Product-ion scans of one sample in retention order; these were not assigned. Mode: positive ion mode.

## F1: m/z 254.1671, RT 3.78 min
70.0674: 100; 71.0708: 4; 72.0831: 6; 84.0469: 5; 84.0833: 16
86.0989: 25; 98.0627: 9; 98.9780: 5; 107.0520: 17; 110.0741: 31
120.0838: 7; 129.1054: 13; 132.9614: 5; 136.0650: 25; 136.0789: 58
137.0822: 5; 141.1055: 5; 149.0268: 4; 155.0851: 9; 166.0650: 7
178.1380: 6; 181.1013: 8; 187.1120: 6; 191.9760: 6; 223.1604: 6
225.1648: 10; 229.1598: 6; 231.1292: 5; 233.1338: 5; 242.1917: 8
244.1345: 5; 251.1558: 43; 252.1596: 5; 254.1667: 4

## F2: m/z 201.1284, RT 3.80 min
70.0673: 97; 72.0829: 5; 84.0831: 8; 86.0988: 21; 98.0625: 6
98.9778: 100; 107.0517: 7; 110.0739: 12; 116.9886: 31; 118.0679: 16
120.0835: 5; 129.1051: 7; 132.9612: 38; 136.0648: 13; 136.0786: 29
141.1053: 8; 144.0839: 20; 145.0006: 7; 146.0631: 94; 146.9770: 5
147.0664: 8; 149.0266: 5; 150.9720: 13; 155.0847: 5; 158.9998: 6
161.0329: 5; 163.0216: 12; 169.1007: 37; 170.0636: 6; 177.0108: 5
181.1010: 8; 188.0745: 60; 189.0779: 7; 191.9755: 18; 195.1168: 6
197.1326: 5

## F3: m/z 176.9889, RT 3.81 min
70.0672: 38; 86.0987: 7; 98.9777: 100; 101.0107: 4; 116.9885: 15
118.0677: 5; 132.0836: 4; 132.9610: 20; 136.0784: 9; 144.0837: 7
146.0630: 31; 149.0264: 4; 150.9719: 5; 158.9997: 10; 160.0789: 51
161.0822: 6; 163.0214: 8; 169.1005: 30

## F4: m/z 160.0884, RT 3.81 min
70.0673: 27; 86.0989: 5; 98.9779: 100; 116.9887: 29; 132.9613: 16
136.0787: 6; 144.0840: 5; 146.0632: 21; 150.9722: 4

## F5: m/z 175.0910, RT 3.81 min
70.0672: 37; 86.0986: 7; 98.9777: 100; 101.0107: 4; 116.9884: 15
118.0677: 5; 132.9609: 18; 136.0784: 7; 144.0836: 6; 146.0629: 27
149.0263: 4; 150.9718: 5; 158.9996: 10; 160.0788: 44; 161.0821: 5
163.0213: 8; 169.1004: 29

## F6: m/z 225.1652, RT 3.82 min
70.0673: 100; 72.0830: 6; 84.0468: 5; 84.0831: 14; 86.0988: 30
98.0626: 8; 98.9779: 33; 107.0518: 12; 110.0740: 25; 116.9887: 14
118.0679: 23; 120.0836: 7; 129.1052: 11; 132.9613: 33; 136.0649: 16
136.0787: 52; 141.1053: 10; 144.0840: 19; 145.0007: 6; 146.0632: 79
147.0665: 8; 149.0266: 6; 150.9721: 14; 155.0848: 10; 163.0217: 6
166.0647: 7; 170.0637: 6; 181.1011: 12; 188.0747: 47; 189.0781: 6
191.9757: 20; 195.1171: 9; 197.1327: 7; 211.1123: 6; 223.1600: 6
225.1645: 12

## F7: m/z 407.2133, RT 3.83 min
70.0675: 100; 72.0832: 10; 73.0492: 25; 84.0470: 8; 84.0834: 36
86.0991: 23; 91.0601: 27; 104.0558: 4; 110.0743: 29; 112.0899: 5
115.0896: 6; 116.0737: 4; 120.0839: 6; 129.1056: 42; 136.0652: 4
136.0791: 9; 147.0800: 12; 149.0270: 5; 156.0805: 7; 169.1378: 5
183.1537: 6; 187.1123: 13; 227.1194: 8; 229.1602: 25; 231.1297: 6
244.1350: 42; 244.1463: 6; 245.1378: 5; 261.1296: 5; 283.1119: 7
285.0164: 14; 299.0679: 5; 317.0882: 10; 355.0782: 9; 359.0370: 4
359.0996: 5

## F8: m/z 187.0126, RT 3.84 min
70.0672: 59; 86.0986: 10; 98.9777: 100; 110.0737: 5; 116.9884: 24
118.0677: 7; 132.0835: 6; 132.9609: 24; 136.0645: 5; 136.0784: 13
141.1050: 5; 144.0836: 10; 146.0629: 50; 147.0662: 5; 150.9718: 8
158.9996: 11; 160.0788: 49; 161.0821: 4; 163.0213: 11; 169.1004: 42
173.9644: 4; 181.1006: 6

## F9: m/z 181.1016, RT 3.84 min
70.0672: 44; 86.0986: 8; 98.9777: 100; 116.9884: 23; 118.0677: 5
132.9610: 21; 136.0784: 9; 144.0836: 8; 146.0629: 37; 149.0263: 5
150.9718: 6; 158.9996: 9; 160.0788: 34; 163.0213: 8; 169.1004: 32
181.1007: 5

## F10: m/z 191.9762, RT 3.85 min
70.0672: 63; 84.0830: 4; 86.0987: 11; 98.9777: 100; 101.0107: 4
110.0738: 6; 116.9885: 21; 118.0677: 8; 132.0835: 5; 132.9610: 25
136.0646: 5; 136.0785: 13; 141.1051: 5; 144.0837: 12; 146.0630: 55
146.9769: 4; 147.0663: 5; 150.9719: 7; 158.9997: 8; 160.0789: 46
161.0822: 4; 163.0214: 11; 169.1005: 42; 181.1007: 8; 188.0743: 43
189.0777: 5; 191.9753: 12

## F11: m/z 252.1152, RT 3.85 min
70.0674: 100; 71.0708: 4; 72.0831: 6; 84.0469: 5; 84.0833: 16
86.0989: 24; 98.0627: 8; 98.9780: 5; 107.0519: 13; 110.0741: 28
120.0838: 7; 129.1054: 12; 132.9614: 5; 136.0651: 11; 136.0789: 51
141.1055: 7; 149.0268: 4; 155.0851: 8; 166.0650: 6; 178.1380: 5
181.1013: 15; 191.9760: 6; 225.1648: 12; 229.1599: 5; 231.1293: 4
233.1338: 4; 242.1917: 9; 244.1346: 5

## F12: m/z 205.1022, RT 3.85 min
70.0674: 69; 84.0832: 7; 86.0989: 18; 98.0626: 5; 98.9779: 78
107.0517: 5; 110.0740: 10; 116.9888: 29; 118.0680: 18; 120.0836: 4
129.1053: 6; 132.9613: 33; 136.0649: 6; 136.0788: 27; 141.1054: 6
144.0840: 21; 145.0007: 6; 146.0633: 100; 146.9772: 5; 147.0666: 9
149.0267: 6; 150.9722: 14; 155.0849: 6; 159.0000: 5; 161.0330: 4
163.0217: 12; 169.1009: 14; 170.0638: 7; 177.0110: 9; 181.1012: 16
187.0122: 4; 188.0747: 68; 189.0781: 8; 191.9757: 19; 195.1171: 7
197.1328: 6

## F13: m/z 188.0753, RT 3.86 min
70.0672: 51; 84.0830: 4; 86.0987: 13; 98.9778: 100; 110.0738: 5
116.9886: 29; 118.0678: 9; 132.0836: 5; 132.9611: 28; 136.0785: 15
141.1052: 4; 144.0838: 13; 145.0005: 4; 146.0630: 61; 147.0663: 6
149.0265: 4; 150.9719: 10; 155.0846: 5; 158.9997: 8; 160.0790: 36
161.0328: 4; 161.0822: 5; 163.0215: 12; 169.1006: 22; 170.0635: 4
177.0107: 6; 181.1008: 12; 188.0744: 50

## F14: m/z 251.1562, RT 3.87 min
70.0674: 100; 71.0708: 4; 72.0831: 5; 84.0469: 5; 84.0833: 16
86.0989: 23; 98.0627: 8; 98.9780: 4; 107.0519: 12; 110.0741: 22
120.0838: 7; 129.1053: 11; 132.9614: 6; 136.0789: 49; 141.1055: 8
149.0268: 4; 155.0851: 9; 166.0650: 4; 181.1013: 20; 191.9759: 6
225.1648: 14; 229.1598: 6; 231.1292: 5; 233.1337: 5; 242.1916: 11
244.1346: 5; 251.1556: 20

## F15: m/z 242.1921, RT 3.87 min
70.0674: 100; 71.0707: 4; 72.0831: 6; 84.0469: 5; 84.0832: 15
86.0989: 24; 98.0627: 8; 98.9780: 8; 107.0519: 12; 110.0741: 19
120.0837: 7; 129.1053: 12; 130.0682: 4; 132.9614: 12; 136.0650: 7
136.0788: 50; 137.0821: 4; 141.1055: 10; 144.0841: 7; 146.0634: 21
149.0267: 5; 150.9723: 5; 155.0850: 10; 158.0636: 4; 181.1013: 24
188.0749: 27; 191.9759: 11; 211.1125: 5; 225.1647: 18; 229.1597: 5
231.1291: 5; 233.1336: 6; 242.1916: 15

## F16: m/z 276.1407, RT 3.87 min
70.0675: 100; 71.0708: 4; 72.0831: 5; 84.0833: 17; 86.0990: 18
98.0628: 10; 107.0520: 16; 110.0742: 23; 120.0838: 8; 129.1054: 12
136.0789: 50; 155.0852: 9; 181.1014: 19; 225.1649: 12; 229.1599: 5
231.1294: 5; 233.1339: 4; 242.1918: 9; 244.1347: 5; 251.1557: 13
261.1293: 44; 262.1329: 6

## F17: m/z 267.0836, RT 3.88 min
70.0674: 100; 72.0831: 5; 84.0469: 5; 84.0833: 16; 86.0990: 21
98.0628: 9; 107.0520: 14; 110.0742: 21; 120.0838: 7; 129.1054: 11
136.0789: 49; 137.0822: 4; 141.1055: 5; 155.0851: 9; 181.1014: 17
225.1649: 13; 229.1599: 5; 231.1293: 5; 233.1338: 4; 242.1918: 9
244.1346: 4; 251.1556: 13; 261.1292: 45; 262.1329: 6

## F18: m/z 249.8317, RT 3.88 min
70.0675: 100; 71.0708: 4; 72.0831: 6; 84.0469: 5; 84.0833: 16
86.0990: 23; 98.0628: 7; 98.9781: 5; 107.0520: 12; 110.0742: 18
120.0838: 7; 129.1054: 11; 132.9615: 5; 136.0789: 45; 141.1055: 7
155.0851: 8; 181.1014: 14; 191.9761: 6; 225.1649: 15; 229.1599: 5
231.1293: 5; 233.1338: 4; 242.1918: 11

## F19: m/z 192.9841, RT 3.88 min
70.0672: 52; 84.0831: 5; 86.0987: 15; 98.9778: 100; 101.0108: 4
110.0739: 5; 116.9886: 29; 118.0678: 11; 129.1051: 5; 130.0680: 5
132.0836: 5; 132.9611: 32; 136.0786: 17; 141.1052: 5; 144.0838: 15
145.0005: 5; 146.0630: 71; 146.9770: 4; 147.0664: 7; 149.0265: 4
150.9720: 9; 158.9998: 8; 160.0790: 23; 161.0328: 4; 163.0215: 12
169.1006: 10; 170.0636: 5; 177.0107: 5; 181.1009: 10; 188.0744: 49
189.0778: 6

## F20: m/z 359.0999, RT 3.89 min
56.0517: 5; 70.0675: 100; 72.0832: 16; 73.0492: 13; 84.0470: 9
84.0834: 43; 86.0991: 28; 91.0601: 14; 98.9782: 5; 104.0558: 5
110.0743: 39; 112.0900: 5; 115.0897: 7; 116.0737: 6; 120.0840: 7
129.1056: 41; 130.0684: 8; 130.0896: 5; 136.0791: 10; 147.0800: 6
147.1164: 6; 149.0270: 5; 156.0806: 10; 183.1537: 5; 188.0752: 5
205.1022: 6; 227.1194: 6; 229.1602: 22; 231.1298: 7; 244.1350: 25
244.1465: 6; 244.1712: 8; 261.1296: 7; 285.0163: 10; 317.0883: 8
355.0784: 8

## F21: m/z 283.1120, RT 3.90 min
70.0675: 100; 71.0708: 5; 72.0831: 5; 73.0492: 4; 84.0833: 19
86.0990: 17; 98.0628: 11; 107.0520: 18; 110.0742: 17; 120.0839: 6
129.1055: 12; 136.0790: 53; 137.0823: 5; 141.1056: 5; 154.0773: 4
155.0852: 10; 181.1015: 8; 225.1650: 14; 229.1600: 5; 231.1294: 5
233.1339: 4; 242.1918: 9; 244.1347: 4; 251.1556: 4; 261.1294: 37
262.1330: 6

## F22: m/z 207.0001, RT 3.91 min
60.0464: 5; 70.0673: 71; 72.0829: 5; 84.0831: 8; 86.0988: 23
98.0625: 4; 98.9778: 79; 107.0517: 5; 110.0739: 7; 116.9886: 27
118.0679: 17; 120.0835: 4; 129.1051: 6; 132.9612: 32; 136.0786: 30
141.1053: 7; 144.0839: 21; 145.0006: 6; 146.0631: 100; 146.9771: 5
147.0664: 10; 149.0265: 5; 150.9720: 13; 155.0847: 6; 158.9998: 5
161.0329: 4; 163.0216: 13; 170.0637: 7; 177.0108: 6; 181.1010: 12
188.0746: 62; 189.0779: 7; 191.9755: 17; 195.1169: 6; 197.1326: 5
201.1275: 4

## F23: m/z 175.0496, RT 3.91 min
70.0672: 25; 86.0987: 9; 98.9777: 100; 116.9885: 20; 118.0677: 6
132.9610: 18; 136.0784: 7; 144.0837: 8; 146.0630: 36; 149.0264: 5
150.9719: 6; 158.9997: 10; 160.0789: 16; 163.0214: 8; 169.1005: 5

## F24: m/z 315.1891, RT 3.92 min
56.0516: 5; 60.0466: 5; 70.0676: 100; 72.0832: 14; 73.0492: 8
74.0625: 4; 84.0470: 8; 84.0834: 40; 86.0991: 28; 91.0601: 7
98.9782: 7; 102.0943: 5; 103.0783: 4; 104.0558: 5; 110.0743: 31
115.0897: 5; 116.0737: 6; 120.0840: 12; 129.1056: 31; 130.0684: 8
130.0896: 4; 136.0652: 5; 136.0791: 11; 147.1164: 4; 149.0271: 5
156.0806: 8; 205.1022: 5; 227.1191: 4; 229.1602: 12; 244.1349: 11
244.1712: 4; 259.1503: 5; 261.1297: 5

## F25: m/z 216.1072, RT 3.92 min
60.0465: 7; 70.0674: 95; 72.0831: 7; 84.0833: 11; 86.0989: 27
98.0627: 5; 98.9780: 41; 107.0519: 6; 110.0741: 9; 116.9888: 13
118.0681: 24; 120.0837: 5; 129.1053: 7; 132.9614: 25; 136.0789: 30
141.1055: 7; 144.0841: 22; 145.0008: 6; 146.0634: 100; 147.0667: 10
149.0268: 4; 150.9723: 9; 155.0849: 6; 163.0219: 5; 170.0639: 5
181.1013: 11; 188.0749: 43; 189.0782: 6; 191.9758: 12; 195.1172: 5
197.1329: 4

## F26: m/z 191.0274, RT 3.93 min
70.0673: 44; 84.0831: 5; 86.0988: 15; 98.9778: 100; 110.0739: 4
116.9886: 31; 118.0678: 10; 132.9612: 26; 136.0786: 14; 141.1053: 4
144.0839: 13; 146.0631: 63; 147.0664: 6; 150.9720: 8; 158.9998: 9
160.0790: 15; 163.0215: 10; 169.1007: 6; 177.0108: 4; 181.1009: 7
188.0745: 43; 189.0779: 5

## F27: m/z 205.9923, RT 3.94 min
60.0465: 7; 70.0674: 89; 72.0830: 7; 84.0468: 4; 84.0832: 12
86.0989: 32; 98.0627: 5; 98.9780: 83; 107.0518: 5; 110.0740: 6
116.9888: 23; 118.0680: 19; 120.0836: 4; 129.1053: 6; 132.9613: 30
136.0788: 28; 141.1054: 7; 144.0840: 21; 145.0007: 5; 146.0633: 100
146.9772: 4; 147.0666: 9; 149.0267: 4; 150.9722: 11; 155.0849: 6
159.0000: 5; 163.0218: 9; 170.0639: 6; 177.0110: 5; 181.1012: 10
188.0748: 55; 189.0781: 6; 191.9757: 13; 195.1171: 5; 197.1327: 4
201.1277: 4

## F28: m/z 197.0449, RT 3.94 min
60.0464: 4; 70.0673: 57; 72.0829: 5; 84.0831: 7; 86.0987: 21
98.9778: 100; 110.0739: 6; 116.9886: 34; 118.0678: 14; 120.0835: 5
129.1051: 6; 132.9611: 32; 136.0786: 21; 141.1052: 6; 144.0838: 18
145.0006: 5; 146.0631: 87; 146.9770: 4; 147.0664: 9; 149.0265: 5
150.9720: 12; 155.0846: 5; 158.9998: 7; 161.0328: 4; 163.0215: 14
169.1007: 7; 170.0636: 6; 177.0107: 7; 181.1009: 10; 188.0745: 60
189.0779: 7; 191.9755: 15; 195.1169: 5

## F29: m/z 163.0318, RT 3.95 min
70.0672: 18; 86.0987: 7; 98.9777: 100; 101.0108: 4; 116.9885: 17
118.0677: 4; 132.9610: 16; 136.0785: 5; 144.0837: 6; 146.0630: 26
158.9997: 12; 160.0789: 10

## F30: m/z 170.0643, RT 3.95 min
70.0672: 22; 86.0987: 8; 98.9778: 100; 116.9885: 19; 118.0677: 5
132.9610: 17; 136.0785: 6; 144.0837: 7; 146.0630: 30; 150.9719: 5
158.9997: 10; 160.0789: 11; 163.0214: 7

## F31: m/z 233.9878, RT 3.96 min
60.0465: 9; 70.0674: 100; 71.0707: 5; 72.0830: 8; 84.0468: 5
84.0832: 17; 86.0989: 38; 98.0626: 8; 98.9780: 14; 107.0518: 11
110.0741: 13; 116.9888: 6; 120.0837: 8; 129.1053: 12; 132.9613: 17
136.0788: 51; 137.0821: 4; 141.1054: 14; 144.0841: 7; 146.0633: 20
149.0267: 5; 150.9722: 7; 155.0850: 10; 158.0636: 5; 173.1323: 6
181.1012: 7; 188.0748: 24; 191.9758: 13; 195.1172: 6; 197.1328: 6
197.1693: 5; 201.1278: 9; 211.1124: 5; 225.1646: 31; 229.1596: 6
231.1291: 5

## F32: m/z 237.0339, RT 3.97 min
60.0465: 7; 70.0674: 100; 71.0708: 4; 72.0831: 7; 84.0469: 5
84.0833: 17; 86.0990: 34; 98.0627: 8; 98.9781: 9; 107.0519: 11
110.0742: 12; 120.0838: 7; 129.1054: 11; 132.9615: 12; 136.0789: 44
141.1055: 13; 144.0842: 5; 146.0634: 15; 150.9724: 6; 155.0851: 8
158.0637: 4; 181.1013: 4; 188.0750: 16; 191.9760: 9; 197.1330: 4
197.1694: 4; 225.1648: 23; 229.1598: 4

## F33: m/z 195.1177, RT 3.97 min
60.0463: 6; 70.0672: 56; 72.0829: 5; 84.0830: 8; 86.0987: 24
98.9777: 100; 101.0107: 4; 110.0738: 6; 116.9885: 28; 118.0677: 15
120.0834: 5; 129.1050: 7; 132.9610: 34; 136.0784: 23; 141.1051: 7
144.0837: 20; 145.0004: 6; 146.0629: 94; 146.9769: 5; 147.0662: 9
149.0264: 5; 150.9718: 12; 155.0845: 5; 158.9996: 8; 160.0789: 12
161.0327: 5; 163.0214: 14; 169.1005: 5; 170.0634: 7; 173.1319: 5
173.9645: 5; 177.0106: 6; 188.0743: 71; 189.0777: 8; 191.9753: 18
195.1167: 6

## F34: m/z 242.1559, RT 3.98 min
70.0674: 100; 71.0707: 4; 72.0830: 7; 84.0468: 5; 84.0832: 20
86.0989: 27; 98.0627: 8; 98.9780: 8; 107.0519: 12; 110.0741: 13
120.0837: 8; 129.1053: 13; 132.9613: 11; 136.0788: 47; 141.1054: 15
144.0840: 7; 146.0634: 20; 149.0267: 4; 150.9723: 5; 155.0850: 10
158.0636: 5; 181.1012: 4; 188.0749: 25; 191.9759: 10; 197.1329: 4
197.1693: 7; 211.1124: 4; 225.1647: 41; 226.1686: 5; 229.1597: 5
231.1291: 5; 233.1336: 5

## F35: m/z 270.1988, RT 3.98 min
70.0674: 100; 71.0708: 4; 72.0831: 6; 84.0833: 21; 86.0989: 20
98.0627: 10; 107.0520: 16; 110.0742: 14; 120.0838: 8; 129.1054: 14
136.0789: 56; 137.0822: 4; 141.1055: 10; 155.0851: 10; 197.1694: 7
225.1649: 29; 229.1598: 5; 231.1292: 5; 233.1337: 5; 242.1917: 20
261.1291: 45; 262.1328: 7

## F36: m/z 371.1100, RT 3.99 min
56.0516: 4; 70.0675: 100; 71.0709: 4; 72.0832: 17; 73.0492: 14
74.0625: 6; 84.0470: 9; 84.0834: 46; 86.0990: 28; 91.0601: 17
98.9782: 5; 103.0782: 5; 110.0743: 37; 112.0899: 5; 115.0896: 6
116.0737: 7; 120.0839: 6; 129.1055: 43; 130.0683: 4; 136.0790: 11
147.0800: 6; 147.1164: 6; 149.0271: 5; 156.0805: 10; 183.1537: 6
205.1021: 5; 229.1601: 28; 231.1297: 6; 244.1350: 19; 244.1711: 8
261.1295: 6; 283.1121: 5; 285.0164: 12; 317.0883: 9; 355.0781: 8
359.0997: 5

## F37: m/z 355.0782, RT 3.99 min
56.0516: 5; 70.0675: 100; 71.0709: 5; 72.0832: 16; 73.0492: 17
74.0625: 6; 84.0470: 9; 84.0834: 48; 86.0991: 28; 91.0601: 17
98.9782: 6; 102.0942: 7; 103.0782: 5; 110.0743: 38; 112.0900: 5
115.0896: 6; 116.0737: 7; 120.0840: 7; 129.1055: 40; 130.0684: 11
130.0896: 4; 136.0791: 9; 147.0800: 6; 147.1164: 5; 156.0805: 11
183.1538: 5; 205.1022: 4; 229.1601: 20; 231.1297: 6; 244.1351: 17
244.1713: 7; 261.1295: 7; 285.0163: 11; 315.1892: 5; 317.0886: 7
355.0780: 8

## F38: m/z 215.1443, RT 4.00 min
60.0465: 6; 70.0673: 76; 72.0830: 7; 84.0468: 4; 84.0832: 13
86.0988: 29; 98.0626: 5; 98.9779: 43; 107.0518: 6; 110.0740: 8
116.9887: 14; 118.0679: 23; 120.0836: 6; 129.1052: 10; 132.9613: 25
136.0787: 31; 141.1054: 11; 144.0840: 22; 145.0007: 6; 146.0632: 100
147.0665: 10; 150.9721: 10; 155.0848: 7; 163.0217: 6; 170.0638: 6
188.0747: 52; 189.0781: 6; 191.9757: 13; 195.1171: 6; 197.1328: 6
201.1277: 4; 211.1123: 4

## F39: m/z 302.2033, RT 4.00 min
70.0675: 100; 72.0831: 7; 84.0469: 4; 84.0833: 20; 86.0990: 13
98.0628: 15; 107.0520: 25; 110.0742: 13; 120.0839: 8; 129.1055: 13
130.0683: 5; 136.0790: 65; 154.0773: 6; 155.0852: 12; 156.0804: 4
229.1600: 6; 233.1338: 5; 259.1499: 5; 261.1293: 38

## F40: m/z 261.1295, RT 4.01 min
70.0675: 100; 71.0709: 4; 72.0832: 7; 84.0470: 5; 84.0834: 25
86.0990: 27; 98.0628: 9; 107.0521: 14; 110.0743: 16; 112.0787: 5
120.0840: 9; 129.1055: 15; 132.9616: 4; 136.0791: 55; 137.0824: 5
141.1056: 16; 155.0853: 10; 156.0805: 4; 191.9762: 5; 197.1696: 12
225.1651: 58; 226.1692: 6; 229.1601: 8; 231.1295: 7; 233.1339: 6
242.1920: 44; 243.1958: 5; 244.1351: 4; 259.1501: 8; 261.1295: 66

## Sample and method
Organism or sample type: Buttiauxella noackiae
Mass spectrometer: Q Exactive
Preparation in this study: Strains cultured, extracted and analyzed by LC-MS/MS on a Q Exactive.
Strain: NSW 11
Study: Tiny Earth JGI strains Batch 1
